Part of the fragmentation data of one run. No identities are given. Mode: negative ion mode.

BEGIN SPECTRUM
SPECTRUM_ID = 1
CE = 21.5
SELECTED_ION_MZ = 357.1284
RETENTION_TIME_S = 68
# Mass	Relative intensity
227.1287	1.00
163.0327	0.98
293.1664	0.63
357.1277	0.17
229.1443	0.12
129.0911	0.05
143.0708	0.04
313.2386	0.03
145.0860	0.02
162.0249	0.02
87.0075	0.02
END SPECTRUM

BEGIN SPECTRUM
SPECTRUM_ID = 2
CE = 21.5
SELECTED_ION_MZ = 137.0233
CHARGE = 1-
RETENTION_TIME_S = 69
# Mass	Relative intensity
137.0234	1.00
93.0332	0.55
108.0205	0.03
END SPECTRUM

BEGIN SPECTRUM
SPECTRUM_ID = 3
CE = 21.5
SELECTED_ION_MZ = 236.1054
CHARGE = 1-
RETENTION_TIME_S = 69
# Mass	Relative intensity
236.1054	1.00
192.1153	0.02
218.0948	0.01
END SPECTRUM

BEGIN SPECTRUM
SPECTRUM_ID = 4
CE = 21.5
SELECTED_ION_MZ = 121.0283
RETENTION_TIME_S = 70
# Mass	Relative intensity
121.0283	1.00
94.0285	0.01
93.0333	0.01
97.8747	0.01
END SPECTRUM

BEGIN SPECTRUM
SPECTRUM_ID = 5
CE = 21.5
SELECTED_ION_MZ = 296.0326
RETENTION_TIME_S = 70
# Mass	Relative intensity
296.0323	1.00
249.1497	0.05
238.1107	0.02
209.0816	0.02
239.1137	0.02
223.1608	0.01
252.1689	0.01
266.1529	0.01
222.1572	0.01
224.1631	0.01
237.1083	0.01
278.1833	0.01
264.0598	0.01
END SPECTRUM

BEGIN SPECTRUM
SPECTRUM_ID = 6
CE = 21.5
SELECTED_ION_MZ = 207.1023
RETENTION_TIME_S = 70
# Mass	Relative intensity
207.1023	1.00
162.9822	0.04
71.0485	0.02
162.8921	0.02
161.0446	0.01
174.8600	0.01
163.1120	0.01
71.0522	0.01
205.0876	0.01
163.0752	0.01
71.0554	0.01
71.0441	0.01
END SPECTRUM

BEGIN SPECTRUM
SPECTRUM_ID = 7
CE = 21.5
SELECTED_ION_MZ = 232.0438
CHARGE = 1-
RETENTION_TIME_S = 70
# Mass	Relative intensity
232.0436	1.00
168.0807	0.01
END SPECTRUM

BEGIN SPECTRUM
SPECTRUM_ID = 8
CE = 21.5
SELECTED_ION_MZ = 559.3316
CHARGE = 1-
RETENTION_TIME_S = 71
# Mass	Relative intensity
265.1481	1.00
163.0327	0.06
END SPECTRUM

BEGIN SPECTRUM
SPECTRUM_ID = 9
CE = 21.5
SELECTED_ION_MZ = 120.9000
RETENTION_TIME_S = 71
# Mass	Relative intensity
120.9001	1.00
76.0300	0.09
113.0466	0.09
END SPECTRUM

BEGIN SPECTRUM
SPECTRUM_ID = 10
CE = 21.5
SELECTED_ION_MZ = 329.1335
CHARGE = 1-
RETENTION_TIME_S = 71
# Mass	Relative intensity
163.0326	1.00
293.1762	0.15
329.1351	0.09
236.1053	0.05
221.1547	0.03
283.1552	0.03
301.1379	0.02
END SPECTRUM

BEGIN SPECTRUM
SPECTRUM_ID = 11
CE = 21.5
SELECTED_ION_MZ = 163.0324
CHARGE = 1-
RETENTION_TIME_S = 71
# Mass	Relative intensity
163.0326	1.00
118.9229	0.01
119.0491	0.01
131.0602	0.01
116.9272	0.01
118.9912	0.01
57.9743	0.01
END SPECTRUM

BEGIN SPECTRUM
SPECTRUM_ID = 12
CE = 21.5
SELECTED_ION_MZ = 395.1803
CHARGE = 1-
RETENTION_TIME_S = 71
# Mass	Relative intensity
163.0327	1.00
265.1482	0.03
162.0248	0.02
END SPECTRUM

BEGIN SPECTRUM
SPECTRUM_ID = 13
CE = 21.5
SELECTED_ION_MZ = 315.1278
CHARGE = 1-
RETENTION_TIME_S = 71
# Mass	Relative intensity
315.1251	1.00
163.0326	0.34
170.8327	0.05
168.8353	0.03
162.0251	0.02
287.1230	0.02
96.9589	0.02
71.0501	0.02
273.1069	0.02
283.7826	0.02
79.9565	0.01
115.0750	0.01
95.9510	0.01
283.1559	0.01
71.0454	0.01
207.1387	0.01
271.1278	0.01
251.1658	0.01
153.0916	0.01
271.1721	0.01
END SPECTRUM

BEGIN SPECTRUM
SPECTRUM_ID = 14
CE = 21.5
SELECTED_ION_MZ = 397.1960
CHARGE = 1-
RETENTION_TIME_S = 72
# Mass	Relative intensity
163.0326	1.00
397.1958	0.02
END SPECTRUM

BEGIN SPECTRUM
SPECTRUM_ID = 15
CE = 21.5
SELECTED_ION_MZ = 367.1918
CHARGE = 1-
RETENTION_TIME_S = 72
# Mass	Relative intensity
367.1916	1.00
177.0910	0.04
182.8853	0.01
163.0326	0.01
303.1965	0.01
END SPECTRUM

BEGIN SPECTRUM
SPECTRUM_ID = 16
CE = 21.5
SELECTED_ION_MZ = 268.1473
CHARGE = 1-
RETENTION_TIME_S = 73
# Mass	Relative intensity
268.1463	1.00
224.1736	0.19
142.0944	0.09
141.0911	0.08
59.0124	0.05
101.0594	0.03
223.1700	0.01
98.9543	0.01
102.0621	0.01
60.0155	0.01
226.1505	0.01
250.1508	0.01
211.0913	0.01
END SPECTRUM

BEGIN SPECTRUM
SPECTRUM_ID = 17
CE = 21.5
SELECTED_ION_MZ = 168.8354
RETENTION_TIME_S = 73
# Mass	Relative intensity
168.8354	1.00
125.0959	0.09
125.0596	0.01
134.8932	0.01
END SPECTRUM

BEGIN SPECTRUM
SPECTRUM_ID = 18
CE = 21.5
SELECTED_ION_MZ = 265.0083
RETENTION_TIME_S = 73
# Mass	Relative intensity
96.9585	1.00
END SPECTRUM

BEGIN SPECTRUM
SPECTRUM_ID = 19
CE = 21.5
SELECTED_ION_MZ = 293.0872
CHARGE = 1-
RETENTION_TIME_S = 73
# Mass	Relative intensity
236.1053	1.00
221.1544	0.63
293.0873	0.09
71.0124	0.08
220.1464	0.08
END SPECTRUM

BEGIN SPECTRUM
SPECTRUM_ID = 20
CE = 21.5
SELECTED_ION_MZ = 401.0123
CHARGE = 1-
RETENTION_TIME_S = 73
# Mass	Relative intensity
265.1481	1.00
165.0283	0.17
401.0122	0.14
163.0328	0.10
164.0360	0.05
383.2237	0.04
267.1437	0.03
180.9480	0.02
166.0320	0.02
END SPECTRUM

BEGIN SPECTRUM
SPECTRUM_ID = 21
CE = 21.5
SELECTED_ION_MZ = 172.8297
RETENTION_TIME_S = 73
# Mass	Relative intensity
172.8300	1.00
59.0124	0.03
111.0802	0.03
127.1116	0.03
71.0502	0.01
57.0330	0.01
99.9242	0.01
71.0123	0.01
116.9275	0.01
99.0075	0.01
115.9193	0.01
71.0455	0.01
155.1066	0.01
END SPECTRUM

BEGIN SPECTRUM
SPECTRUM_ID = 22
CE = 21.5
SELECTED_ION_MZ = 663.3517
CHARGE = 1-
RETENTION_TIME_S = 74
# Mass	Relative intensity
265.1481	1.00
69.0185	0.03
END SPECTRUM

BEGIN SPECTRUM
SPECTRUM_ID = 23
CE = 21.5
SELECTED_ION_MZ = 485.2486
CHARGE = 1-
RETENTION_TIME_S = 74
# Mass	Relative intensity
485.2484	1.00
163.0326	0.80
467.2375	0.14
53.9176	0.05
337.1833	0.03
303.1963	0.03
321.2080	0.03
451.2624	0.02
112.9845	0.02
147.0552	0.02
165.0286	0.02
END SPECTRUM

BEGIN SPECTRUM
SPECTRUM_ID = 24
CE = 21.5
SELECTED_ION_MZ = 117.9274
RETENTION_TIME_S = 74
# Mass	Relative intensity
117.9272	1.00
99.9244	0.48
100.9246	0.09
101.9229	0.04
101.9286	0.01
END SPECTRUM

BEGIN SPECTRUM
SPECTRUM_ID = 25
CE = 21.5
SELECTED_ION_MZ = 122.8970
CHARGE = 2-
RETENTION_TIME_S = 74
# Mass	Relative intensity
68.9702	1.00
68.9660	0.59
122.8971	0.20
95.0124	0.16
97.2661	0.13
83.4494	0.08
75.8409	0.08
172.6202	0.07
127.1505	0.07
80.2181	0.07
181.9479	0.07
201.9528	0.06
179.9986	0.06
END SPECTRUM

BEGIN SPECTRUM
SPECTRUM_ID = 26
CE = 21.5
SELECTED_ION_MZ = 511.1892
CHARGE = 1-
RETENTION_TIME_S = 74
# Mass	Relative intensity
112.9843	1.00
68.9943	0.11
68.8954	0.05
68.8997	0.04
163.0327	0.04
END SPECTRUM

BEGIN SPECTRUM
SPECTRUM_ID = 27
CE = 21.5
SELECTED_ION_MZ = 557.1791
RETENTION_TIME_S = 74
# Mass	Relative intensity
158.9746	1.00
115.9195	0.45
100.9322	0.18
163.0327	0.15
END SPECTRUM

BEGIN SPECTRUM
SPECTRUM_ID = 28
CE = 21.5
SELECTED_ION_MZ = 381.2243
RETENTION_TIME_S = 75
# Mass	Relative intensity
381.2252	1.00
112.9844	0.08
163.0325	0.08
335.2232	0.03
339.0742	0.02
335.1866	0.01
321.2068	0.01
337.2214	0.01
END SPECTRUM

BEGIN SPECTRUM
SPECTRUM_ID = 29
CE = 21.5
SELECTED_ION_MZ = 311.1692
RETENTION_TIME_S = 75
# Mass	Relative intensity
311.1692	1.00
293.2125	0.07
171.1019	0.05
267.1971	0.03
211.1338	0.01
269.2118	0.01
223.2072	0.01
139.1119	0.01
213.1495	0.01
201.1138	0.01
275.2023	0.01
265.1471	0.01
185.1177	0.01
293.1815	0.01
197.1177	0.01
END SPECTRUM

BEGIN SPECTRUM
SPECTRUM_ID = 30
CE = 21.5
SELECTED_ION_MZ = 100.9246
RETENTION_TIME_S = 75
# Mass	Relative intensity
100.9322	1.00
100.9247	0.35
99.9244	0.32
101.0593	0.01
100.8990	0.01
END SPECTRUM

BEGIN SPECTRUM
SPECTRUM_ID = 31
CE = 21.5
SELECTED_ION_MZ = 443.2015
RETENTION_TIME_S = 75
# Mass	Relative intensity
163.0326	1.00
305.2128	0.50
112.9843	0.34
70.9788	0.22
296.0321	0.19
306.0707	0.14
70.9750	0.10
297.0361	0.09
353.9672	0.09
397.1943	0.09
379.2467	0.08
158.9748	0.05
199.0423	0.05
242.1257	0.05
165.0275	0.05
297.3006	0.04
100.1109	0.04
END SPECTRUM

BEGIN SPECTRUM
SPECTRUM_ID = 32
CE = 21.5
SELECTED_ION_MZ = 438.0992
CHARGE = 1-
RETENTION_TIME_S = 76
# Mass	Relative intensity
393.1019	1.00
144.9224	0.74
115.9193	0.49
99.9245	0.26
100.9322	0.26
116.9274	0.20
358.0883	0.17
163.0325	0.12
171.9460	0.08
320.0729	0.05
219.9834	0.04
112.9843	0.04
164.0348	0.04
257.9533	0.03
309.9786	0.03
335.0208	0.03
412.1498	0.02
52.9243	0.02
174.0515	0.02
59.8875	0.02
END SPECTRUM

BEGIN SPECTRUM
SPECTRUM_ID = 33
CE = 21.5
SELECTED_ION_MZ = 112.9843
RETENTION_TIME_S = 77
# Mass	Relative intensity
68.9943	1.00
112.9843	0.09
END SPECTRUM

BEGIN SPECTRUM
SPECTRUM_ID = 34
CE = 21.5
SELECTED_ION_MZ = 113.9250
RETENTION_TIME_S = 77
# Mass	Relative intensity
113.9250	1.00
68.9943	0.26
69.9977	0.18
97.9299	0.12
71.0125	0.01
END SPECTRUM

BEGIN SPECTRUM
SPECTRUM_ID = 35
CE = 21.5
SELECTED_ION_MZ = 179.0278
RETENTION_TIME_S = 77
# Mass	Relative intensity
179.0277	1.00
134.8741	0.49
146.0474	0.15
162.0249	0.08
END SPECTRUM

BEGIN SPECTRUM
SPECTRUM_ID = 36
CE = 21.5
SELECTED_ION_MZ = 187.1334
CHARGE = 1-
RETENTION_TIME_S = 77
# Mass	Relative intensity
187.1333	1.00
125.0960	0.25
141.1273	0.18
59.0123	0.05
113.9248	0.03
159.8927	0.03
158.8921	0.03
142.8637	0.02
143.8978	0.02
169.0858	0.02
169.1226	0.02
99.9243	0.02
115.9196	0.01
142.8973	0.01
116.9272	0.01
143.1067	0.01
126.0997	0.01
98.9381	0.01
59.9637	0.01
87.0439	0.01
END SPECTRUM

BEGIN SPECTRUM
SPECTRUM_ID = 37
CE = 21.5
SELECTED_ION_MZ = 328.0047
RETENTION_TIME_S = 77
# Mass	Relative intensity
165.9782	1.00
328.0045	0.27
162.0246	0.05
178.8645	0.03
END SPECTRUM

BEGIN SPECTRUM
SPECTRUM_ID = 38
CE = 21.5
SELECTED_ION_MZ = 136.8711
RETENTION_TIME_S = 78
# Mass	Relative intensity
93.0332	1.00
108.0198	0.03
128.1090	0.03
108.8980	0.03
END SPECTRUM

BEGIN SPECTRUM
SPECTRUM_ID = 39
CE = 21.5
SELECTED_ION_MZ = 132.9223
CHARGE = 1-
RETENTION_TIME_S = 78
# Mass	Relative intensity
115.9195	1.00
132.9223	0.18
100.9322	0.09
116.9196	0.04
END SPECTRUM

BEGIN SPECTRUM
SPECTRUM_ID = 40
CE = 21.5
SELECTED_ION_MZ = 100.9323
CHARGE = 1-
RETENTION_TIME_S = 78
# Mass	Relative intensity
100.9322	1.00
83.9293	0.01
END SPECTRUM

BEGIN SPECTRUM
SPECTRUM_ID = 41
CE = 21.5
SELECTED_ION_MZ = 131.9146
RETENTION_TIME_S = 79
# Mass	Relative intensity
115.9194	1.00
99.9244	0.13
100.9323	0.06
69.9289	0.06
END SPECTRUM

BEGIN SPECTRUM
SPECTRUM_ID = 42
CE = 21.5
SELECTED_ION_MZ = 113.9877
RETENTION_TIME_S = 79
# Mass	Relative intensity
68.9943	1.00
69.9977	0.87
97.9300	0.55
113.9878	0.15
93.1213	0.03
END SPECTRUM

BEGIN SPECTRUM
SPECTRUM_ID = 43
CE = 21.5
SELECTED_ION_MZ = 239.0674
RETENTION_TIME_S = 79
# Mass	Relative intensity
195.1385	1.00
239.0673	0.26
154.0626	0.16
101.0595	0.05
167.1435	0.03
182.0579	0.03
END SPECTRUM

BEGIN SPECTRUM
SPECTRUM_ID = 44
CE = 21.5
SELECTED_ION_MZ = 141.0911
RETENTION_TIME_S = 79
# Mass	Relative intensity
141.0910	1.00
99.0803	0.08
125.0157	0.03
END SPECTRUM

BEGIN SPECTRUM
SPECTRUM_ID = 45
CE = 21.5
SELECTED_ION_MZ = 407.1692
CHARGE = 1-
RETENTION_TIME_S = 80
# Mass	Relative intensity
112.9843	1.00
68.9943	0.07
163.0327	0.04
END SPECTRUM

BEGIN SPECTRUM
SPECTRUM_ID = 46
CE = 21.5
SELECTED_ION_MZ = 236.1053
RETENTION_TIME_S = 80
# Mass	Relative intensity
236.1053	1.00
178.0405	0.02
192.1154	0.02
103.9188	0.01
176.0250	0.01
218.0947	0.01
174.0093	0.01
87.9237	0.01
179.0275	0.01
END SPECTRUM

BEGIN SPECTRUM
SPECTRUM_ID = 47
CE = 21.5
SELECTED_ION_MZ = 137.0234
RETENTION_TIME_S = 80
# Mass	Relative intensity
137.0233	1.00
93.0332	0.82
108.0203	0.03
99.9247	0.02
109.8959	0.02
END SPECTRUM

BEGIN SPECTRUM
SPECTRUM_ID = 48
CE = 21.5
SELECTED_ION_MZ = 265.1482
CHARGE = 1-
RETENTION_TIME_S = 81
# Mass	Relative intensity
265.1481	1.00
96.9585	0.01
END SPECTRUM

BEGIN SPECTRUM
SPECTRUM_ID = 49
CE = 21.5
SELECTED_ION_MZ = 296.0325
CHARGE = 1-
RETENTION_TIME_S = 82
# Mass	Relative intensity
296.0324	1.00
249.1493	0.01
END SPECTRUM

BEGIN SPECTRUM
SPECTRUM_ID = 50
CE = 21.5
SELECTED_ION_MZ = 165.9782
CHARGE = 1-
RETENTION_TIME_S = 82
# Mass	Relative intensity
165.9782	1.00
134.0058	0.01
70.0577	0.01
57.9746	0.01
END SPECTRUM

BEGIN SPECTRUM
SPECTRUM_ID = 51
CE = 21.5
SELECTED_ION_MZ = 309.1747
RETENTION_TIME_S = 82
# Mass	Relative intensity
309.1749	1.00
291.1959	0.04
171.1017	0.02
99.0074	0.02
209.1545	0.01
137.0964	0.01
209.1187	0.01
265.2177	0.01
101.0593	0.01
END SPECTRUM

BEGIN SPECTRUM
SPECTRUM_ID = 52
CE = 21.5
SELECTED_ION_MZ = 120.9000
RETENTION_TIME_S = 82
# Mass	Relative intensity
120.8997	1.00
53.0200	0.57
END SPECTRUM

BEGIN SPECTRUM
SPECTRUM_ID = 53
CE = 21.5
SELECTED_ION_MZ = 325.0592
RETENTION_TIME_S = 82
# Mass	Relative intensity
325.0591	1.00
162.0247	0.26
163.0325	0.13
307.2193	0.06
307.1919	0.01
235.1710	0.01
281.2127	0.01
180.8615	0.01
274.7758	0.01
248.8494	0.01
106.9628	0.01
174.9539	0.01
109.9399	0.01
END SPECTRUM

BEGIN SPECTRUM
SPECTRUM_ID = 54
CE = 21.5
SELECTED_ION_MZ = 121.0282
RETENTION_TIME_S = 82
# Mass	Relative intensity
121.0283	1.00
94.0283	0.01
75.0038	0.01
89.0454	0.01
END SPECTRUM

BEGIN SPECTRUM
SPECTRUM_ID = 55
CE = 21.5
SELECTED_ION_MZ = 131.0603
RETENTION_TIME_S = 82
# Mass	Relative intensity
131.0605	1.00
113.9250	0.45
99.9245	0.22
87.0438	0.10
85.0645	0.09
98.9378	0.02
END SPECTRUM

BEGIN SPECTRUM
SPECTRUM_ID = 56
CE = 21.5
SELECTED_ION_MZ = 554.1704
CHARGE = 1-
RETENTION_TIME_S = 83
# Mass	Relative intensity
158.9745	1.00
115.9195	0.31
100.9323	0.13
71.0488	0.10
163.0330	0.06
71.0527	0.04
112.9844	0.03
442.4846	0.03
296.9725	0.02
501.1227	0.02
71.0558	0.02
179.8999	0.02
END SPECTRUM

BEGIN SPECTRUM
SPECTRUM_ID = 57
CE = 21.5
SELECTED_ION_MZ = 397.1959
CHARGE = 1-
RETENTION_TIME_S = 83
# Mass	Relative intensity
163.0327	1.00
397.1955	0.02
END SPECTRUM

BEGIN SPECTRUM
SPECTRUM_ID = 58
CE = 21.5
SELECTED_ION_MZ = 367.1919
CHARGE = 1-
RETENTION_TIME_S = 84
# Mass	Relative intensity
367.1913	1.00
177.0913	0.05
163.0325	0.02
160.9528	0.01
116.9277	0.01
END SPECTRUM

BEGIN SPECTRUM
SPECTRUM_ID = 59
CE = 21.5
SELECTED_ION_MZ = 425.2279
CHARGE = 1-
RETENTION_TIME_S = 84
# Mass	Relative intensity
163.0327	1.00
425.2282	0.08
70.0491	0.07
112.9843	0.02
99.9244	0.02
END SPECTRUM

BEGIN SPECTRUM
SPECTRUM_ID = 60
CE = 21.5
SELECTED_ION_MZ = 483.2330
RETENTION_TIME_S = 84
# Mass	Relative intensity
163.0327	1.00
483.2320	0.32
162.0250	0.06
165.0289	0.05
465.2216	0.04
112.9844	0.03
164.0363	0.03
END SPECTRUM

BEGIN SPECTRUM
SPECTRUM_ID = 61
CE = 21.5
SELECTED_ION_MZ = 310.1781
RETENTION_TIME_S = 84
# Mass	Relative intensity
310.1780	1.00
292.2014	0.03
71.0514	0.02
71.0547	0.02
71.0465	0.01
END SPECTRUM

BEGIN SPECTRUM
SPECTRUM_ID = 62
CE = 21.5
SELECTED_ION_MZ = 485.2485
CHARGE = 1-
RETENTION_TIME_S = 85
# Mass	Relative intensity
485.2484	1.00
163.0327	0.94
467.2377	0.15
53.9176	0.06
112.9845	0.04
337.1845	0.04
165.0286	0.03
451.2606	0.03
147.0552	0.03
303.1981	0.02
158.9746	0.02
321.2077	0.02
233.1124	0.02
131.0598	0.02
END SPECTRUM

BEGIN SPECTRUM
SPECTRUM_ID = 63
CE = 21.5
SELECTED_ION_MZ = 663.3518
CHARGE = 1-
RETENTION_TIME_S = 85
# Mass	Relative intensity
265.1481	1.00
163.0327	0.02
END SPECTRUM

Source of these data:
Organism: Solanum lycopersicum
Instrument: Thermo Q Exactive Plus Orbitrap
Extract: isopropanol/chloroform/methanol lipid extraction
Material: roots
Method: C30 reversed phase, negative mode
Strain: Moneymaker
Treatment: control (no waterlogging)
Dataset: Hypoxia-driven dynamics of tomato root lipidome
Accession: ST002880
